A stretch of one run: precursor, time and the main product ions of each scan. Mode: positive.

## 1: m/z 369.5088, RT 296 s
(95.009 88)
(123.991 86)
(159.119 65)
(160.030 65)
(160.988 65)
(223.182 77)
(234.971 65)
(237.967 84)
(245.936 100)
(307.997 79)
(308.999 74)
(318.991 74)
(329.964 63)
(329.992 72)
(336.327 77)
(340.033 67)
(348.752 86)
(353.958 77)
(353.991 95)
(358.008 91)
(360.013 81)
(363.033 67)

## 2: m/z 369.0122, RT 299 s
(87.022 44)
(132.015 44)
(161.135 41)
(171.009 52)
(204.976 69)
(247.937 40)
(261.928 48)
(279.722 45)
(289.953 40)
(300.224 40)
(309.951 100)
(311.948 44)
(314.218 53)
(336.083 48)
(337.165 45)
(338.998 62)
(340.760 42)
(348.739 44)
(349.011 70)
(353.965 42)
(357.022 45)
(360.006 40)

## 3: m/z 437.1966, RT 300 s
(173.097 7)
(213.059 7)
(227.066 6)
(229.000 6)
(229.191 5)
(232.097 8)
(255.207 5)
(267.202 5)
(324.245 5)
(330.866 7)
(355.054 10)
(363.936 6)
(365.082 6)
(382.344 8)
(393.003 6)
(399.225 6)
(406.924 10)
(409.877 6)
(418.336 5)
(431.261 7)
(433.045 6)
(437.193 100)

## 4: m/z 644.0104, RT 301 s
(126.055 6)
(172.947 5)
(190.974 5)
(225.964 5)
(227.017 6)
(243.058 7)
(250.986 6)
(296.996 5)
(317.058 5)
(353.097 7)
(407.050 5)
(410.922 8)
(437.195 14)
(464.330 7)
(534.055 6)
(541.549 5)
(552.595 6)
(599.078 5)
(602.027 16)
(640.952 7)
(641.000 24)
(644.009 100)

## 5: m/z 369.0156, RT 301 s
(78.061 80)
(95.055 60)
(142.975 60)
(156.081 64)
(221.114 64)
(243.943 66)
(245.942 54)
(247.920 68)
(248.906 56)
(252.147 100)
(280.842 54)
(285.992 54)
(298.985 64)
(318.663 78)
(319.716 56)
(319.975 66)
(339.013 86)
(343.803 68)
(348.002 66)
(350.166 72)
(351.123 70)
(355.952 94)

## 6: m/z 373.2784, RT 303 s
(118.979 26)
(185.951 26)
(211.091 36)
(246.917 55)
(247.929 100)
(264.982 34)
(279.706 28)
(297.994 31)
(305.074 26)
(308.986 29)
(319.002 31)
(338.998 38)
(339.749 27)
(348.010 38)
(348.691 36)
(348.731 57)
(349.005 88)
(350.000 34)
(358.010 67)
(359.018 39)
(360.013 41)
(371.423 28)

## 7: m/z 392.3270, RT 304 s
(95.056 71)
(112.085 63)
(207.985 32)
(268.959 25)
(276.922 25)
(288.978 26)
(329.732 24)
(332.933 25)
(333.961 28)
(348.029 41)
(358.005 25)
(358.321 30)
(360.013 30)
(360.178 30)
(365.032 25)
(372.211 26)
(372.277 44)
(376.251 24)
(376.337 70)
(377.315 24)
(390.275 46)
(392.333 100)

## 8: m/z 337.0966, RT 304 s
(94.862 74)
(174.097 44)
(200.971 67)
(220.956 47)
(222.041 58)
(223.089 100)
(224.961 47)
(229.013 63)
(259.134 81)
(259.164 70)
(274.139 65)
(278.894 65)
(282.059 65)
(285.947 40)
(294.315 77)
(296.054 37)
(317.131 49)
(335.208 40)
(335.310 42)

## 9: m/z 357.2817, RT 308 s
(107.085 6)
(121.103 11)
(130.088 6)
(135.118 6)
(159.121 13)
(173.129 6)
(190.156 8)
(195.133 10)
(201.164 9)
(203.178 8)
(229.160 9)
(247.170 9)
(248.180 6)
(275.204 13)
(292.029 6)
(323.233 9)
(338.190 6)
(339.272 8)
(341.090 6)
(342.298 7)
(346.761 9)
(357.277 100)

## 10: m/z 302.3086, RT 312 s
(101.057 7)
(116.982 7)
(119.088 7)
(137.969 6)
(185.015 7)
(185.045 7)
(207.054 7)
(210.079 9)
(210.133 9)
(229.009 11)
(229.155 7)
(230.988 6)
(245.075 11)
(251.927 6)
(255.130 8)
(258.284 7)
(260.102 9)
(263.073 6)
(283.260 8)
(284.292 11)
(300.289 5)
(302.305 100)

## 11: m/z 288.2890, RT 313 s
(83.089 10)
(97.106 8)
(106.085 6)
(107.087 8)
(112.089 9)
(136.922 8)
(153.845 12)
(164.007 5)
(185.978 10)
(188.974 8)
(224.977 7)
(238.931 6)
(240.260 13)
(241.276 6)
(245.256 7)
(252.232 7)
(255.010 6)
(255.077 8)
(262.065 6)
(270.281 35)
(271.281 9)
(288.293 100)

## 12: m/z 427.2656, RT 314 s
(124.028 6)
(137.136 8)
(142.023 7)
(143.111 6)
(149.125 7)
(206.934 8)
(210.018 6)
(211.152 6)
(216.048 6)
(254.251 13)
(269.227 7)
(285.186 7)
(285.243 100)
(286.247 40)
(351.100 6)
(357.194 6)
(379.771 9)
(395.477 6)
(408.251 37)
(408.874 7)
(409.259 6)
(425.294 6)

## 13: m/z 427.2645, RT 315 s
(116.996 9)
(124.116 10)
(173.017 9)
(211.206 7)
(216.058 12)
(253.062 8)
(254.252 7)
(260.920 10)
(267.078 7)
(285.209 11)
(285.243 100)
(285.322 9)
(286.244 42)
(291.929 10)
(295.132 9)
(343.180 7)
(347.992 10)
(375.365 9)
(401.881 11)
(408.249 15)
(409.260 16)
(410.324 10)

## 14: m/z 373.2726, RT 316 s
(90.977 64)
(121.098 45)
(139.119 42)
(168.005 61)
(185.944 43)
(210.917 43)
(221.936 45)
(245.936 49)
(247.930 61)
(251.927 43)
(267.983 47)
(309.962 42)
(328.031 49)
(331.953 71)
(340.225 46)
(348.011 50)
(349.005 83)
(350.004 88)
(355.260 82)
(356.270 100)
(357.074 47)
(358.002 75)

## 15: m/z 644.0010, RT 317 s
(147.113 13)
(162.114 11)
(227.110 15)
(291.945 13)
(322.280 11)
(417.259 18)
(478.216 14)
(479.049 14)
(481.147 12)
(510.763 12)
(511.602 12)
(580.517 12)
(585.057 12)
(595.126 12)
(602.013 30)
(612.109 15)
(623.022 15)
(630.096 13)
(641.009 100)
(641.504 21)
(642.010 12)
(642.300 13)

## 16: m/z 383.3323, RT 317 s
(95.090 12)
(96.087 11)
(122.108 11)
(125.093 10)
(147.117 19)
(159.116 10)
(200.047 10)
(203.174 13)
(215.176 11)
(216.184 10)
(229.198 15)
(247.209 11)
(247.934 10)
(255.211 10)
(257.171 11)
(257.261 10)
(304.175 10)
(338.773 13)
(355.199 12)
(358.873 10)
(381.031 19)
(383.327 100)

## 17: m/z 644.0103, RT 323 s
(81.070 6)
(98.984 8)
(126.065 8)
(145.051 8)
(193.960 5)
(210.966 5)
(216.986 8)
(407.020 5)
(446.920 6)
(455.072 7)
(466.206 6)
(562.001 10)
(565.263 5)
(575.952 6)
(581.498 6)
(598.336 5)
(602.018 13)
(607.146 5)
(641.003 5)
(641.034 8)
(641.406 6)
(644.011 100)

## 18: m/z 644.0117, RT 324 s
(196.009 6)
(245.956 6)
(317.065 13)
(344.180 6)
(355.006 6)
(410.968 8)
(418.212 6)
(429.065 6)
(432.904 10)
(462.485 6)
(504.684 6)
(529.022 7)
(576.981 6)
(602.047 6)
(610.049 6)
(616.481 7)
(622.017 6)
(640.994 15)
(641.308 9)
(641.820 7)
(642.382 6)
(644.013 100)

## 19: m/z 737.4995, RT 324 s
(184.076 5)
(185.133 3)
(212.918 4)
(301.145 3)
(316.150 4)
(322.272 3)
(346.034 4)
(354.988 3)
(406.081 3)
(410.945 3)
(467.772 3)
(467.961 3)
(565.996 3)
(592.185 3)
(602.043 4)
(610.165 4)
(622.017 3)
(638.148 5)
(667.065 3)
(680.493 3)
(705.960 3)
(737.505 100)

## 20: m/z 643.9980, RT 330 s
(84.072 37)
(98.978 44)
(152.934 36)
(190.959 50)
(272.159 36)
(288.143 47)
(337.283 37)
(340.277 48)
(384.950 37)
(410.971 39)
(438.671 42)
(520.054 41)
(536.785 52)
(543.742 48)
(578.350 55)
(600.255 44)
(602.019 47)
(623.100 45)
(630.996 42)
(641.000 100)
(641.476 44)
(642.016 39)

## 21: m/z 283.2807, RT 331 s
(75.046 71)
(83.065 48)
(83.088 44)
(87.061 67)
(95.085 56)
(101.985 42)
(111.119 58)
(120.027 50)
(123.120 56)
(136.931 46)
(140.921 40)
(163.145 50)
(176.939 50)
(228.979 48)
(238.910 67)
(240.112 52)
(243.135 98)
(252.269 60)
(253.270 48)
(260.045 54)
(264.272 100)
(266.294 44)

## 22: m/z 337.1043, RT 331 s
(74.932 5)
(84.073 7)
(97.101 10)
(109.098 5)
(112.086 5)
(113.069 5)
(118.923 4)
(174.119 5)
(201.115 5)
(248.891 3)
(249.102 4)
(256.757 9)
(269.981 7)
(299.255 4)
(302.113 5)
(332.225 4)
(335.174 5)
(337.103 100)

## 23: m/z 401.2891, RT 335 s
(115.043 8)
(115.960 11)
(128.064 6)
(133.972 12)
(143.185 5)
(223.131 6)
(239.244 6)
(294.257 7)
(311.047 6)
(330.672 5)
(356.991 8)
(358.996 5)
(360.004 5)
(361.084 6)
(366.992 6)
(370.849 5)
(377.000 7)
(377.944 5)
(378.002 8)
(382.014 6)
(393.951 5)
(401.288 100)

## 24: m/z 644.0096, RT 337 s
(172.943 17)
(191.179 9)
(206.975 9)
(213.972 29)
(231.182 9)
(309.008 12)
(309.984 10)
(333.188 11)
(352.706 13)
(423.225 10)
(539.267 42)
(557.279 23)
(557.437 11)
(558.288 17)
(564.708 11)
(593.312 15)
(621.324 12)
(627.160 12)
(640.993 21)
(641.161 10)
(641.265 10)
(644.014 100)

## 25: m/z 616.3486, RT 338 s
(188.093 42)
(212.915 60)
(227.928 41)
(243.938 39)
(245.937 100)
(246.921 40)
(247.934 79)
(269.938 43)
(285.951 49)
(287.949 58)
(289.946 35)
(313.273 96)
(331.953 65)
(393.971 63)
(413.977 51)
(455.987 55)
(477.989 34)
(532.305 64)
(540.007 82)
(580.324 33)
(598.339 39)
(616.351 81)

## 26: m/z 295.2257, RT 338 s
(86.059 3)
(87.953 5)
(97.101 5)
(109.099 9)
(125.098 6)
(153.123 4)
(163.150 9)
(183.097 5)
(184.929 4)
(185.159 4)
(195.173 5)
(199.030 6)
(230.197 4)
(237.227 8)
(254.286 5)
(255.231 7)
(260.054 4)
(265.169 9)
(276.208 5)
(277.183 8)
(279.235 8)
(295.222 100)

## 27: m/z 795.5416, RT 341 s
(169.052 3)
(178.048 4)
(194.969 4)
(323.237 4)
(323.285 5)
(331.206 3)
(340.225 4)
(360.863 4)
(398.106 4)
(421.179 4)
(444.833 5)
(459.204 5)
(493.237 4)
(538.517 9)
(545.225 4)
(602.031 4)
(622.035 9)
(633.811 4)
(656.855 3)
(733.981 7)
(740.614 5)
(795.541 100)

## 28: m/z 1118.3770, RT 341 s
(136.981 8)
(164.917 7)
(336.200 7)
(371.213 9)
(497.359 26)
(497.393 7)
(498.380 13)
(499.359 14)
(643.924 11)
(643.963 11)
(644.010 100)
(645.038 14)
(646.013 13)
(718.437 8)
(721.470 10)
(782.042 9)
(809.537 9)
(810.135 10)
(824.553 8)
(918.246 10)
(1050.403 8)
(1092.808 8)

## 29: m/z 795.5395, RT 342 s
(184.073 8)
(292.835 5)
(298.944 5)
(313.195 5)
(343.098 5)
(376.101 4)
(392.171 7)
(533.953 5)
(536.495 5)
(538.499 8)
(539.518 7)
(559.688 6)
(609.119 6)
(622.019 10)
(633.689 5)
(636.370 5)
(649.040 5)
(660.265 5)
(730.841 5)
(773.330 5)
(774.481 5)
(795.550 100)

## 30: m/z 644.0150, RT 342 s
(98.983 8)
(136.921 13)
(154.933 9)
(213.970 13)
(275.007 7)
(286.095 7)
(337.104 11)
(375.144 8)
(455.879 9)
(521.272 8)
(539.272 69)
(540.274 20)
(556.256 8)
(557.279 34)
(558.287 8)
(577.336 9)
(580.424 7)
(598.303 12)
(603.315 7)
(616.322 8)
(622.015 9)
(644.009 100)

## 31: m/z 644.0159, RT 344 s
(95.083 21)
(136.921 41)
(154.929 56)
(172.944 56)
(190.954 58)
(213.969 52)
(298.039 21)
(299.258 38)
(317.068 29)
(414.964 21)
(539.276 100)
(540.239 23)
(540.275 21)
(557.283 82)
(558.282 44)
(559.269 22)
(575.259 33)
(598.310 47)
(599.308 27)
(616.307 39)
(617.343 21)
(621.323 25)

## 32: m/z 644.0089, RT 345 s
(154.931 18)
(172.941 9)
(190.955 10)
(243.939 9)
(287.911 8)
(339.292 11)
(539.271 44)
(540.284 14)
(557.281 41)
(558.284 15)
(559.245 8)
(580.286 13)
(581.310 10)
(593.297 16)
(594.308 9)
(598.301 10)
(616.362 10)
(617.311 10)
(621.323 9)
(636.923 8)
(640.999 20)
(644.009 100)

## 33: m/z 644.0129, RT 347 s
(136.922 27)
(145.046 8)
(154.935 18)
(172.947 14)
(190.953 20)
(195.956 8)
(213.964 10)
(287.964 11)
(339.288 10)
(521.252 10)
(539.276 30)
(557.282 37)
(558.282 13)
(580.292 13)
(593.309 11)
(598.306 14)
(599.319 11)
(621.323 13)
(622.022 10)
(622.320 8)
(640.977 15)
(644.013 100)

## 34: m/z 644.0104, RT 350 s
(154.933 19)
(172.943 11)
(190.951 12)
(195.960 21)
(294.067 13)
(317.066 9)
(432.286 10)
(522.263 10)
(539.275 43)
(540.278 20)
(541.266 17)
(545.329 10)
(557.277 72)
(558.287 24)
(575.300 11)
(593.291 10)
(598.315 26)
(616.327 10)
(617.324 12)
(621.335 11)
(641.502 12)
(644.012 100)

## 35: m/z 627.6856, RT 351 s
(131.002 8)
(184.049 30)
(200.902 6)
(224.098 8)
(229.927 6)
(317.061 7)
(317.183 25)
(327.289 10)
(331.252 6)
(331.957 9)
(353.957 7)
(353.981 10)
(395.969 13)
(413.983 7)
(540.012 7)
(542.012 12)
(543.005 7)
(620.683 8)
(622.028 8)
(623.026 7)
(624.031 100)
(625.029 21)

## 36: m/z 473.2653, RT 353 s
(145.995 7)
(151.041 9)
(159.066 9)
(184.998 7)
(235.066 10)
(237.034 8)
(313.270 21)
(333.142 8)
(340.088 7)
(394.177 8)
(411.262 8)
(412.698 7)
(415.221 16)
(433.232 100)
(434.236 18)
(439.047 7)
(451.753 12)
(455.349 9)
(467.226 10)
(468.182 8)
(470.306 10)
(471.333 19)

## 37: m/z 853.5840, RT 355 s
(86.097 6)
(249.042 5)
(280.299 6)
(355.212 7)
(355.981 6)
(371.248 6)
(375.434 7)
(399.249 5)
(441.167 7)
(476.277 6)
(489.025 7)
(492.716 5)
(519.048 9)
(607.187 9)
(724.752 7)
(729.451 5)
(736.757 9)
(798.168 6)
(808.013 6)
(828.403 6)
(850.869 5)
(853.588 100)

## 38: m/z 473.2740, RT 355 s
(120.968 6)
(136.931 7)
(146.000 9)
(195.006 14)
(271.950 7)
(285.246 6)
(313.272 44)
(314.271 7)
(355.225 7)
(380.058 11)
(383.297 6)
(396.048 8)
(414.976 7)
(415.221 13)
(433.232 100)
(434.235 9)
(437.518 7)
(442.729 6)
(452.747 7)
(455.706 6)
(471.297 8)
(473.280 13)

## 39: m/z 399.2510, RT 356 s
(98.985 8)
(101.095 24)
(152.153 10)
(199.048 10)
(199.073 83)
(212.922 6)
(243.213 9)
(247.934 7)
(274.975 6)
(299.162 100)
(318.227 9)
(321.234 7)
(337.205 21)
(355.216 8)
(367.003 20)
(368.334 8)
(373.202 6)
(377.006 23)
(387.006 7)
(397.215 6)
(397.297 41)
(399.253 56)

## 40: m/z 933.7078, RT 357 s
(225.080 2)
(243.091 5)
(244.096 1)
(261.101 8)
(262.105 1)
(319.194 10)
(320.199 2)
(337.206 52)
(338.209 11)
(339.208 2)
(343.222 6)
(355.216 100)
(356.220 18)
(357.220 3)
(359.210 1)
(373.225 10)
(374.227 2)
(635.456 97)
(636.459 38)
(637.461 8)
(638.456 1)

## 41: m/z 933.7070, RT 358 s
(225.077 1)
(243.091 6)
(244.094 1)
(261.102 6)
(319.196 7)
(337.205 41)
(338.210 8)
(343.220 4)
(355.216 86)
(356.220 17)
(357.221 2)
(358.220 1)
(373.226 7)
(374.229 1)
(378.229 2)
(635.457 100)
(636.458 46)
(637.462 9)
(639.445 2)
(641.478 1)

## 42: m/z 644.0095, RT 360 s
(116.063 12)
(145.046 14)
(149.017 10)
(172.945 12)
(266.923 11)
(317.061 47)
(333.180 9)
(338.170 12)
(348.995 10)
(370.184 9)
(393.977 11)
(400.254 8)
(514.304 9)
(558.268 12)
(563.855 9)
(579.985 11)
(592.233 10)
(599.965 9)
(602.025 17)
(602.072 11)
(628.835 10)
(644.013 100)

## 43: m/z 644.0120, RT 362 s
(191.826 4)
(206.998 7)
(229.956 4)
(254.989 5)
(264.893 7)
(265.944 4)
(328.290 4)
(331.006 5)
(339.287 4)
(343.230 5)
(367.278 4)
(381.249 5)
(422.099 5)
(423.999 4)
(539.281 6)
(591.793 5)
(608.237 5)
(609.371 4)
(629.331 5)
(641.025 13)
(641.988 5)
(644.009 100)

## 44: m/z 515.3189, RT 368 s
(84.081 7)
(104.106 20)
(136.931 9)
(146.987 12)
(162.113 8)
(172.947 8)
(190.959 11)
(314.764 7)
(340.186 8)
(349.130 8)
(350.900 11)
(351.274 7)
(371.166 7)
(394.779 10)
(459.177 8)
(459.247 18)
(467.885 11)
(469.187 10)
(471.691 7)
(492.007 9)
(499.368 9)
(515.322 100)

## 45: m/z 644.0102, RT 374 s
(161.959 7)
(169.985 8)
(184.073 8)
(226.936 11)
(273.104 8)
(342.302 9)
(364.058 8)
(365.294 8)
(403.744 7)
(413.237 7)
(427.094 7)
(489.870 7)
(526.623 11)
(546.784 11)
(579.214 8)
(588.189 8)
(628.387 26)
(630.367 11)
(640.950 7)
(641.007 9)
(641.434 7)
(644.014 100)

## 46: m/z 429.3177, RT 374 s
(83.060 6)
(95.054 5)
(97.061 4)
(105.035 7)
(148.897 5)
(222.992 5)
(225.948 4)
(229.056 5)
(243.143 5)
(275.129 7)
(327.177 6)
(335.088 6)
(349.966 7)
(358.243 5)
(383.895 6)
(402.687 5)
(408.450 5)
(411.326 7)
(425.997 6)
(427.337 6)
(427.733 5)
(429.318 100)

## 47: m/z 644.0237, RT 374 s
(172.926 50)
(188.094 100)
(214.024 52)
(228.000 46)
(299.953 48)
(342.217 67)
(425.481 50)
(465.260 54)
(469.165 44)
(506.261 60)
(542.551 56)
(556.244 46)
(599.126 50)
(604.686 50)
(609.307 62)
(610.693 50)
(616.756 46)
(622.027 98)
(640.414 44)
(640.996 46)
(641.119 75)
(642.014 48)

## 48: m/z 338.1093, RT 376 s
(220.269 51)
(221.031 46)
(248.721 63)
(255.006 54)
(264.278 97)
(268.227 57)
(287.209 46)
(294.006 80)
(304.147 63)
(312.102 86)
(319.221 49)
(319.287 69)
(320.260 63)
(320.313 46)
(322.309 74)
(323.242 57)
(338.113 100)

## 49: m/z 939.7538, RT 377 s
(321.211 10)
(322.214 1)
(339.222 38)
(340.226 6)
(345.238 12)
(357.232 45)
(358.234 9)
(359.232 1)
(375.242 21)
(376.247 4)
(639.488 100)
(640.491 40)
(641.494 9)
(642.499 2)
(643.479 1)
(645.505 1)

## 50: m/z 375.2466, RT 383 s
(82.973 50)
(161.013 61)
(175.032 54)
(186.925 50)
(193.004 54)
(213.013 39)
(225.139 41)
(298.932 57)
(309.173 41)
(309.957 52)
(315.152 44)
(321.375 80)
(330.006 100)
(335.195 37)
(339.231 48)
(367.181 35)
(373.227 89)
(373.275 41)

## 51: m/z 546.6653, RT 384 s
(99.014 20)
(131.004 34)
(149.014 24)
(167.021 22)
(211.146 20)
(247.934 20)
(265.247 23)
(268.923 33)
(331.956 22)
(341.230 29)
(377.025 18)
(379.252 21)
(390.234 20)
(398.266 20)
(413.974 22)
(471.301 100)
(472.290 29)
(481.220 28)
(485.259 32)
(492.553 20)
(540.002 28)
(544.340 44)

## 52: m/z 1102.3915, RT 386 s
(328.691 9)
(378.233 7)
(380.885 7)
(391.086 10)
(402.145 7)
(425.267 10)
(481.360 39)
(482.382 11)
(524.502 8)
(573.455 8)
(643.926 9)
(644.013 100)
(645.012 14)
(648.013 8)
(794.712 7)
(801.631 11)
(835.533 7)
(865.760 7)
(874.685 9)
(886.894 8)
(921.330 8)
(988.121 8)

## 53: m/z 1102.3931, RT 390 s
(262.964 4)
(294.137 3)
(345.227 3)
(375.241 3)
(467.376 4)
(481.368 21)
(482.337 4)
(487.340 3)
(502.277 4)
(565.228 5)
(632.863 4)
(644.011 100)
(645.018 11)
(657.460 4)
(741.114 5)
(761.032 3)
(788.404 4)
(789.353 3)
(802.357 3)
(812.874 5)
(1099.556 3)
(1100.624 4)

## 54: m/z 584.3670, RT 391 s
(162.113 9)
(187.146 9)
(198.131 8)
(226.936 10)
(229.151 8)
(245.932 15)
(264.267 8)
(267.262 8)
(356.205 8)
(409.241 9)
(412.003 8)
(413.965 7)
(476.995 9)
(543.339 8)
(557.996 13)
(561.346 100)
(562.348 18)
(563.305 12)
(564.355 12)
(566.361 8)
(579.345 21)
(584.366 11)

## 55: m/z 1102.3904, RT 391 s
(140.067 3)
(209.125 5)
(258.087 4)
(321.240 4)
(352.115 6)
(461.218 3)
(471.291 5)
(481.366 28)
(482.362 4)
(521.705 4)
(542.130 4)
(578.243 4)
(622.032 4)
(643.605 4)
(644.013 100)
(644.543 5)
(645.009 22)
(677.397 4)
(748.136 5)
(956.058 4)
(1089.166 4)
(1100.278 4)

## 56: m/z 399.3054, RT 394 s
(84.958 6)
(114.966 8)
(115.964 15)
(133.972 10)
(174.015 6)
(184.072 6)
(211.979 6)
(254.923 6)
(262.229 6)
(278.101 9)
(282.263 8)
(317.201 20)
(331.126 6)
(332.869 6)
(337.209 7)
(339.249 7)
(355.224 7)
(366.998 13)
(378.011 6)
(380.296 6)
(397.301 7)
(399.304 100)

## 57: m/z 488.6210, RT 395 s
(106.052 35)
(115.085 33)
(126.126 49)
(136.072 36)
(249.933 32)
(272.900 38)
(274.016 33)
(293.755 32)
(299.186 39)
(317.205 100)
(349.180 36)
(349.773 42)
(362.091 46)
(375.448 58)
(391.335 42)
(412.988 43)
(440.231 36)
(443.254 39)
(447.665 35)
(448.788 32)
(486.303 38)
(487.084 57)

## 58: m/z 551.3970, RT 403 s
(81.067 2)
(131.002 6)
(135.117 2)
(149.012 4)
(197.120 4)
(206.126 7)
(263.235 4)
(319.198 5)
(337.204 23)
(338.205 4)
(341.198 2)
(355.216 2)
(374.258 100)
(374.761 44)
(375.262 16)
(375.768 2)
(376.255 2)
(393.234 3)
(394.235 2)
(394.771 4)
(395.282 4)
(551.390 3)

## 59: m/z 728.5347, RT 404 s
(131.002 3)
(149.013 2)
(197.120 2)
(206.126 2)
(243.141 2)
(263.238 1)
(319.195 2)
(337.205 10)
(338.209 3)
(355.215 1)
(374.258 43)
(374.761 22)
(375.262 7)
(376.259 1)
(377.267 100)
(378.270 16)
(379.273 1)
(551.397 22)
(551.900 13)
(552.401 5)

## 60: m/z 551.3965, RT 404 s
(81.070 3)
(109.104 2)
(121.098 2)
(123.120 4)
(131.003 6)
(149.014 7)
(161.132 2)
(167.022 4)
(197.124 3)
(206.122 6)
(243.142 9)
(263.236 3)
(319.196 10)
(337.206 32)
(338.207 5)
(355.211 7)
(360.222 2)
(374.258 100)
(374.761 58)
(375.261 14)
(375.758 3)
(394.770 4)

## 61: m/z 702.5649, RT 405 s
(164.013 8)
(184.074 20)
(207.176 9)
(274.031 9)
(282.283 13)
(322.329 8)
(333.346 8)
(337.199 10)
(338.221 7)
(346.687 8)
(348.286 100)
(349.289 24)
(377.231 13)
(377.266 57)
(378.273 20)
(393.730 8)
(458.185 8)
(463.136 8)
(530.515 8)
(557.311 8)
(561.510 8)
(566.564 9)

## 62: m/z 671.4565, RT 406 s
(133.103 4)
(260.976 5)
(317.175 13)
(320.199 11)
(329.130 6)
(335.189 33)
(336.202 9)
(337.186 8)
(337.209 12)
(340.153 6)
(348.286 100)
(349.208 4)
(349.294 13)
(355.211 7)
(357.237 6)
(392.701 5)
(393.237 6)
(394.241 7)
(447.200 5)
(450.194 6)
(669.269 5)
(671.460 41)

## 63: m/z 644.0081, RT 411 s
(135.109 6)
(249.943 4)
(303.218 5)
(313.276 5)
(317.184 6)
(353.228 5)
(368.253 4)
(375.025 5)
(408.847 5)
(478.705 6)
(487.397 5)
(515.982 8)
(522.292 6)
(533.825 5)
(535.105 5)
(547.291 6)
(578.021 5)
(619.138 8)
(640.496 6)
(640.730 6)
(642.362 7)
(644.007 100)

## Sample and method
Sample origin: Homo sapiens
Mass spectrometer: impact
Preparation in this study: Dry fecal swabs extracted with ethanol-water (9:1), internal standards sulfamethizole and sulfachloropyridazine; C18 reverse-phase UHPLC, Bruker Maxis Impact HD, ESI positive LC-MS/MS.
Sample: extract: ethanol-water (9:1); clinical group: healthy; time: day 24; material: feces; method: C18 reverse phase, ESI positive, Maxis Impact HD
Study: Malawi Legume Study
